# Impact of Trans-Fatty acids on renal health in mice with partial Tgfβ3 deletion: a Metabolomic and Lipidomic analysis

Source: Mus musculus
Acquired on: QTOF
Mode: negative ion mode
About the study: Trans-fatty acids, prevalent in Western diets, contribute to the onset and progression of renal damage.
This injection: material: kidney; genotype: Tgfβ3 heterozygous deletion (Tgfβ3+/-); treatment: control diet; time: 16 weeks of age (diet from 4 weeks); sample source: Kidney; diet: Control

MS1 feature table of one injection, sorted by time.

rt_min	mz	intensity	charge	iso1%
2.80	330.979	9.9e2	-	-
2.82	526.294	2.8e3	-	-
2.82	578.310	1.2e3	-	-
2.84	447.272	1.5e3	-	-
2.87	546.193	2.4e3	1	37
2.87	471.296	1.4e3	-	-
2.87	517.239	1.3e3	-	-
2.87	312.255	1.1e3	-	-
2.89	469.239	2.3e3	1	33
2.89	620.357	2.2e3	1	36
2.89	752.434	1.9e3	1	47
2.89	443.240	1.2e3	-	-
2.89	488.164	1.1e3	-	-
2.90	498.193	3.9e3	1	27
2.90	666.364	3.4e3	1	38
2.90	522.192	2.8e3	1	27
2.90	528.310	2.4e3	1	36
2.90	493.240	1.5e3	-	-
2.90	150.981	1.4e3	-	-
2.92	576.331	1.9e3	1	42
2.92	682.393	1.4e3	1	47
2.94	578.219	2.6e3	1	33
2.94	576.267	1.3e3	-	-
2.94	578.341	1.2e3	-	-
2.94	568.264	1.2e3	-	-
2.94	577.213	1.0e3	-	-
2.95	546.282	3.7e3	1	30
2.95	664.383	2.1e3	1	41
2.95	623.216	1.9e3	-	-
2.95	650.368	1.4e3	1	47
2.97	271.228	3.7e3	1	21
2.97	666.395	3.0e3	-	-
2.97	696.409	1.6e3	-	-
2.97	269.213	1.4e3	-	-
2.97	599.321	9.6e2	-	-
2.99	634.371	1.6e3	-	-
2.99	363.177	1.3e3	-	-
2.99	389.177	1.3e3	-	-
3.00	680.378	1.4e3	-	-
3.00	676.383	9.7e2	-	-
3.02	698.424	2.0e3	1	39
3.02	639.397	1.3e3	-	-
3.02	667.399	1.2e3	-	-
3.02	507.328	1.1e3	-	-
3.02	242.976	1.1e3	-	-
3.04	634.335	1.2e3	-	-
3.04	234.914	9.9e2	-	-
3.05	552.331	3.4e3	1	28
3.07	506.326	3.1e3	-	-
3.10	338.875	1.2e3	-	-
3.10	281.966	1.1e3	-	-
3.12	330.031	2.5e3	-	-
3.12	510.284	1.7e3	1	46
3.13	528.310	3.0e3	1	34
3.13	466.294	2.4e3	-	-
3.13	301.932	1.1e3	-	-
3.13	622.370	9.9e2	-	-
3.15	365.237	2.4e3	-	-
3.15	301.217	1.1e3	-	-
3.15	166.959	1.1e3	-	-
3.17	643.402	3.3e3	1	29
3.17	715.368	2.5e3	1	41
3.17	100.953	1.1e3	-	-
3.17	390.269	9.8e2	-	-
3.19	417.241	1.2e3	-	-
3.19	221.974	1.1e3	-	-
3.19	236.950	9.8e2	-	-
3.20	690.398	1.5e3	1	44
3.20	504.272	1.2e3	-	-
3.22	610.372	3.2e3	1	33
3.22	697.358	1.0e3	-	-
3.23	474.192	3.2e3	1	32
3.23	438.299	2.4e3	-	-
3.23	706.426	1.5e3	1	57
3.23	580.361	1.3e3	1	51
3.23	667.308	1.2e3	-	-
3.23	699.243	9.7e2	-	-
3.25	432.279	1.2e3	-	-
3.27	554.347	2.6e3	1	37
3.27	738.420	1.3e3	-	-
3.27	760.439	1.0e3	-	-
3.28	123.005	1.7e3	-	-
3.28	698.238	1.1e3	-	-
3.28	604.358	1.0e3	-	-
3.28	602.344	1.0e3	-	-
3.30	692.413	1.4e3	1	36
3.30	207.977	1.3e3	-	-
3.32	340.985	1.1e3	-	-
3.32	160.842	9.8e2	-	-
3.33	328.956	2.5e3	-	-
3.35	618.343	1.7e3	-	-
3.35	562.316	1.0e3	-	-
3.37	295.228	1.2e3	-	-
3.38	578.346	3.1e3	1	38
3.38	149.908	2.3e3	-	-
3.38	415.193	2.1e3	-	-
3.38	297.244	1.8e3	-	-
3.38	711.418	1.2e3	-	-
3.38	387.197	1.1e3	-	-
3.38	430.168	1.1e3	-	-
3.38	263.867	9.7e2	-	-
3.40	389.194	2.5e3	-	-
3.40	102.934	1.4e3	-	-
3.40	299.024	1.1e3	-	-
3.40	708.411	9.6e2	-	-
3.42	399.148	1.6e3	-	-
3.42	253.217	1.5e3	-	-
3.42	464.164	1.3e3	1	41
3.42	504.067	1.0e3	-	-
3.43	445.239	2.8e3	1	28
3.43	419.240	1.6e3	-	-
3.45	592.362	1.8e3	1	37
3.47	466.331	2.0e3	1	31
3.47	449.268	1.4e3	-	-
3.47	738.453	1.1e3	-	-
3.47	648.387	1.0e3	-	-
3.48	511.304	3.1e3	1	28
3.48	152.979	2.8e3	-	-
3.50	136.949	1.0e3	-	-
3.52	652.383	3.2e3	-	-
3.52	235.926	1.6e3	-	-
3.52	164.943	1.1e3	-	-
3.52	806.216	1.0e3	1	72
3.53	182.955	1.5e3	-	-
3.53	225.002	1.1e3	-	-
3.53	576.331	1.1e3	-	-
3.55	530.288	1.1e3	-	-
3.55	284.987	1.1e3	-	-
3.57	256.954	2.9e3	-	-
3.57	653.387	1.3e3	-	-
3.57	180.916	1.1e3	-	-
3.57	160.893	1.0e3	-	-
3.58	739.367	1.2e3	-	-
3.58	606.376	1.2e3	1	37
3.58	636.350	9.7e2	-	-
3.60	640.351	2.4e3	1	34
3.60	628.365	1.1e3	-	-
3.60	100.953	1.1e3	-	-
3.62	225.003	1.7e3	-	-
3.62	638.367	1.3e3	-	-
3.62	638.400	1.2e3	-	-
3.62	330.953	1.2e3	-	-
3.62	138.945	1.1e3	-	-
3.62	238.981	9.8e2	-	-
3.63	281.249	1.7e3	-	-
3.65	471.255	4.1e3	1	22
3.65	445.253	1.6e3	-	-
3.65	608.322	1.0e3	-	-
3.67	654.365	4.1e3	1	32
3.67	622.338	2.6e3	1	38
3.67	710.392	1.2e3	-	-
3.67	389.198	9.9e2	-	-
3.70	636.387	1.9e3	1	33
3.70	564.331	1.5e3	-	-
3.70	578.220	1.0e3	-	-
3.72	614.269	1.5e3	-	-
3.72	230.956	1.3e3	-	-
3.72	691.205	1.2e3	-	-
3.72	692.210	1.1e3	-	-
3.72	568.268	1.1e3	-	-
3.73	152.995	2.6e3	-	-
3.73	256.933	1.1e3	-	-
3.75	608.253	1.6e3	1	51
3.75	594.264	1.5e3	1	34
3.75	431.046	1.1e3	-	-
3.75	644.253	1.0e3	-	-
3.78	578.346	4.1e3	1	35
3.78	395.221	3.1e3	1	29
3.78	579.227	2.1e3	-	-
3.78	578.284	1.7e3	-	-
3.78	724.275	1.0e3	-	-
3.78	693.220	1.0e3	1	57
3.80	504.182	4.2e3	-	-
3.80	461.214	4.1e3	1	24
3.80	518.162	2.9e3	1	34
3.80	684.409	2.9e3	1	47
3.80	596.279	2.3e3	1	27
3.80	475.228	2.1e3	1	36
3.80	570.279	2.0e3	-	-
3.80	666.220	1.7e3	1	51
3.80	611.259	1.6e3	-	-
3.80	616.285	1.5e3	-	-
3.80	463.135	1.3e3	-	-
3.80	648.222	1.3e3	-	-
3.80	961.625	1.3e3	-	-
3.80	914.538	1.0e3	-	-
3.82	552.367	1.7e3	1	45
3.82	621.232	1.1e3	-	-
3.83	698.425	4.2e3	1	51
3.85	667.402	1.7e3	-	-
3.85	568.196	1.4e3	-	-
3.85	492.177	1.1e3	-	-
3.87	471.255	3.2e3	1	29
3.87	490.176	2.8e3	-	-
3.87	411.214	1.3e3	-	-
3.87	558.160	1.2e3	-	-
3.87	515.189	1.1e3	-	-
3.87	446.154	1.1e3	-	-
3.87	484.133	9.8e2	-	-
3.88	451.228	3.5e3	1	27
